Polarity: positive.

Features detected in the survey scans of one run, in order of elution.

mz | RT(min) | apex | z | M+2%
757.193 | 3.64 | 2.3e1 | - | -
177.060 | 3.64 | 6.7e1 | - | -
501.131 | 3.64 | 3.2e1 | - | -
757.201 | 3.64 | 3.0e1 | - | -
186.961 | 3.64 | 2.8e1 | - | -
727.209 | 3.65 | 4.8e1 | - | -
444.219 | 3.66 | 6.2e1 | - | -
130.971 | 3.68 | 5.4e1 | - | -
212.173 | 3.68 | 2.1e1 | - | -
147.051 | 3.70 | 4.6e1 | - | -
263.146 | 3.70 | 3.2e1 | - | -
655.187 | 3.70 | 4.1e1 | - | -
773.226 | 3.71 | 5.9e1 | - | -
743.216 | 3.71 | 3.3e1 | - | -
221.071 | 3.72 | 3.0e1 | - | -
111.990 | 3.75 | 1.5e1 | - | -
409.190 | 3.76 | 4.2e1 | - | -
158.006 | 3.76 | 2.7e1 | - | -
433.119 | 3.79 | 2.8e1 | - | -
680.081 | 3.80 | 4.3e1 | - | -
614.164 | 3.80 | 3.7e1 | - | -
675.087 | 3.80 | 1.9e1 | - | -
246.023 | 3.80 | 1.5e1 | - | -
1215.220 | 3.81 | 5.3e1 | - | -
681.076 | 3.81 | 3.4e1 | - | -
1163.324 | 3.81 | 2.9e1 | - | -
619.109 | 3.81 | 2.2e1 | - | -
727.206 | 3.82 | 6.2e1 | - | -
431.286 | 3.84 | 2.1e1 | - | -
141.962 | 3.84 | 2.0e1 | - | -
597.156 | 3.85 | 2.9e1 | - | -
339.551 | 3.85 | 1.6e1 | - | -
608.109 | 3.86 | 6.1e1 | 1 | -
988.337 | 3.86 | 2.6e1 | - | -
338.551 | 3.86 | 2.4e1 | - | -
579.138 | 3.86 | 6.6e1 | - | -
1741.455 | 3.86 | 4.7e1 | 1 | -
1146.316 | 3.87 | 6.4e1 | - | -
207.144 | 3.87 | 3.4e1 | - | -
341.146 | 3.88 | 4.9e1 | 1 | -
